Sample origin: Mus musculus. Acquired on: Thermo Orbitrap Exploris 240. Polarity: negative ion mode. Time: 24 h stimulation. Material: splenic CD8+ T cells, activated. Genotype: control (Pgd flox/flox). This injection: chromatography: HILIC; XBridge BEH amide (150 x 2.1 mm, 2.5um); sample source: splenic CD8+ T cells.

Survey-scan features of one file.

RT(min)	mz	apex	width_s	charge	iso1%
13.93	336.888	3.8e4	8	-	-
13.97	191.015	6.3e4	20	-	-
13.99	174.947	6.2e5	7	-	-
13.99	239.017	3.5e5	14	-	-
13.99	378.011	1.3e5	12	1	6
13.99	475.989	5.4e4	14	-	-
13.99	399.993	4.5e4	15	-	-
14.01	244.059	4.0e5	9	1	6
14.01	155.002	4.0e5	8	-	-
14.01	425.145	1.3e5	8	1	16
14.01	228.064	1.3e5	9	1	6
14.01	463.101	8.4e4	8	1	11
14.01	278.047	5.4e4	11	-	-
14.01	122.985	5.2e4	8	-	-
14.04	182.059	6.1e4	8	-	-
14.04	362.037	4.5e4	14	-	-
14.06	123.902	7.5e5	9	-	-
14.06	294.994	1.3e5	26	1	7
14.06	168.038	4.6e4	9	-	-
14.08	125.900	5.8e5	14	-	-
14.08	346.985	9.2e4	14	1	11
14.08	223.798	7.9e4	44	-	-
14.08	221.801	6.4e4	44	-	-
14.08	271.116	4.6e4	14	-	-
14.08	218.035	4.1e4	11	-	-
14.08	227.691	3.8e4	16	-	-
14.10	174.947	8.1e5	5	-	-
14.10	123.902	7.8e5	12	-	-
14.10	225.796	4.2e4	41	-	-
14.13	216.830	3.9e4	58	-	-
14.17	247.843	1.4e5	64	-	-
14.17	212.835	1.1e5	64	-	-
14.17	372.969	4.9e4	20	-	-
14.17	174.938	4.7e4	18	-	-
14.17	175.946	4.2e4	28	-	-
14.20	194.906	3.0e5	10	-	-
14.22	125.900	5.1e5	13	-	-
14.22	314.881	3.0e5	15	-	-
14.22	234.914	2.9e5	13	-	-
14.22	214.833	1.2e5	60	-	-
14.22	334.880	8.4e4	15	-	-
14.22	374.846	4.4e4	14	1	16
14.22	356.860	4.2e4	16	-	-
14.22	338.915	3.6e4	15	-	-
14.25	147.947	2.7e5	68	1	3
14.25	198.983	1.2e5	45	-	-
14.27	314.906	8.4e4	20	-	-
14.27	258.950	7.8e4	20	-	-
14.27	276.895	5.6e4	16	-	-
14.30	252.924	3.9e5	18	-	-
14.30	234.914	3.2e5	7	-	-
14.30	312.891	1.7e5	17	-	-
14.30	330.902	1.1e5	17	1	14
14.30	236.879	1.1e5	88	1	4
14.30	274.872	8.1e4	17	-	-
14.30	253.924	3.6e4	18	1	15
14.33	121.030	3.0e5	15	-	-
14.33	245.845	1.2e5	65	-	-
14.33	272.883	6.4e4	16	-	-
14.33	236.988	4.9e4	22	-	-
14.33	249.841	4.4e4	65	-	-
14.36	194.906	4.5e5	12	-	-
14.36	132.030	2.5e5	7	-	-
14.36	195.906	6.2e4	18	-	-
14.42	172.958	3.3e5	24	-	-
14.42	196.994	8.4e4	26	-	-
14.42	154.947	4.6e4	28	-	-
14.42	293.136	3.9e4	13	-	-
14.45	313.138	3.9e4	9	-	-
14.48	114.980	3.6e5	8	-	-
14.48	158.970	2.9e5	8	-	-
14.48	160.949	2.6e5	6	-	-
14.52	192.958	2.9e5	7	-	-
14.52	116.960	1.5e5	7	-	-
14.60	125.900	6.1e5	30	-	-
14.60	127.897	1.1e5	86	-	-
14.63	157.994	6.2e5	8	-	-
14.66	78.959	3.7e5	14	-	-
14.68	156.986	1.3e5	11	-	-
14.68	156.984	5.3e4	14	-	-
14.70	123.902	8.2e5	63	1	1
14.73	112.986	3.1e5	150	-	-
14.73	114.936	1.7e5	97	-	-
14.73	232.893	5.8e4	32	-	-
14.75	232.903	1.1e5	45	-	-
14.75	116.935	7.0e4	106	-	-
14.77	270.935	8.5e4	35	-	-
14.77	196.945	6.7e4	33	-	-
14.80	160.949	4.1e5	21	-	-
14.80	121.030	3.6e5	66	-	-
14.80	288.869	6.8e4	31	-	-
14.80	134.865	5.4e4	49	-	-
14.80	368.834	5.1e4	29	-	-
14.82	116.960	2.2e5	33	-	-
14.82	95.980	5.4e4	84	-	-
14.82	308.891	3.6e4	32	-	-
14.84	156.987	1.9e5	16	-	-
14.84	332.878	8.6e4	27	-	-
14.84	494.815	5.1e4	23	-	-
14.84	232.912	4.1e4	32	-	-
14.84	398.817	4.1e4	27	-	-
14.84	294.826	3.8e4	27	-	-
14.86	78.959	3.4e5	34	-	-
14.86	156.996	1.9e5	5	-	-
14.86	292.828	1.3e5	29	-	-
14.86	159.992	7.0e4	33	-	-
14.86	150.947	6.6e4	35	-	-
14.86	156.997	5.7e4	27	-	-
14.86	409.914	4.1e4	21	-	-
14.86	193.957	4.1e4	33	-	-
14.86	452.919	3.9e4	21	-	-
14.86	159.973	3.8e4	31	-	-
14.86	156.999	3.8e4	23	-	-
14.88	156.987	2.5e5	23	-	-
14.88	436.773	1.5e5	26	-	-
14.88	428.856	1.3e5	26	-	-
14.88	492.836	1.1e5	21	-	-
14.88	160.968	9.1e4	32	-	-
14.88	390.803	7.0e4	24	-	-
14.88	368.911	6.6e4	31	-	-
14.88	546.824	5.4e4	21	-	-
14.88	351.871	3.9e4	23	-	-
14.88	95.986	3.6e4	33	-	-
14.91	296.901	4.6e5	25	-	-
14.91	330.880	3.6e5	30	1	5
14.91	394.858	3.0e5	24	-	-
14.91	230.914	2.9e5	35	-	-
14.91	328.891	2.0e5	27	-	-
14.91	352.866	1.6e5	24	-	-
14.91	450.844	7.2e4	20	-	-
14.91	532.772	6.7e4	22	-	-
14.91	286.880	6.6e4	27	-	-
14.91	438.771	5.8e4	25	-	-
14.91	194.955	5.0e4	31	-	-
14.91	452.901	4.4e4	23	-	-
14.91	370.813	3.8e4	29	-	-
14.93	212.957	6.1e5	31	1	4
14.93	490.857	2.5e5	21	1	9
14.93	292.924	1.9e5	32	-	-
14.93	196.926	1.6e5	33	-	-
14.93	216.994	1.5e5	35	-	-
14.93	132.868	1.3e5	51	-	-
14.93	298.862	1.2e5	26	-	-
14.93	330.870	1.2e5	28	-	-
14.93	270.849	8.5e4	29	-	-
14.93	426.867	6.9e4	23	-	-
14.93	356.102	5.0e4	13	1	28
14.93	390.899	4.9e4	27	-	-
14.93	368.824	4.9e4	27	-	-
14.93	472.750	3.9e4	26	-	-
14.95	334.839	7.6e5	26	1	4
14.95	296.883	4.3e5	28	1	4
14.95	238.859	3.8e5	31	-	-
14.95	142.975	2.7e5	31	1	4
14.95	137.996	1.5e5	33	-	-
14.95	506.888	9.8e4	21	1	13
14.95	338.814	9.7e4	29	-	-
14.95	227.693	9.4e4	10	-	-
14.95	374.772	8.8e4	26	-	-
14.95	256.947	8.7e4	28	-	-
14.95	534.751	5.6e4	22	-	-
14.95	536.730	5.0e4	25	-	-
14.95	370.804	5.0e4	26	-	-
14.97	254.968	7.9e5	26	1	6
14.97	352.943	6.0e5	24	1	9
14.97	350.868	5.9e5	24	-	-
14.97	408.910	5.0e5	21	-	-
14.97	432.814	2.6e5	23	1	8
14.97	434.794	2.0e5	24	1	7
14.97	290.935	1.5e5	28	-	-
14.97	410.908	1.2e5	23	-	-
14.97	396.837	1.2e5	26	-	-
14.97	396.856	8.0e4	24	-	-
14.97	530.792	7.0e4	21	-	-
14.97	134.047	6.1e4	13	-	-
14.97	428.846	5.4e4	26	-	-
14.97	237.865	4.0e4	29	-	-
14.97	314.971	3.9e4	28	-	-
14.97	330.888	3.9e4	25	-	-
14.99	336.818	3.7e5	29	-	-
14.99	448.846	2.0e5	21	1	9
14.99	388.910	1.2e5	25	-	-
14.99	492.854	8.8e4	20	-	-
14.99	588.835	8.7e4	19	-	-
14.99	214.955	8.1e4	29	-	-
14.99	354.923	5.1e4	24	-	-
14.99	248.924	5.1e4	26	-	-
14.99	590.814	4.9e4	19	-	-
14.99	194.937	4.9e4	33	-	-
14.99	332.849	3.9e4	29	-	-
14.99	494.834	3.8e4	20	-	-
15.01	160.949	4.4e5	18	-	-
15.01	156.995	2.0e5	31	-	-
15.01	72.970	3.9e4	35	-	-
15.03	274.903	3.6e4	33	-	-
15.05	156.994	1.7e5	10	-	-
15.07	420.799	4.7e4	8	-	-
15.07	514.818	4.7e4	13	-	-
15.08	474.883	1.6e5	15	-	-
15.08	416.840	1.5e5	10	-	-
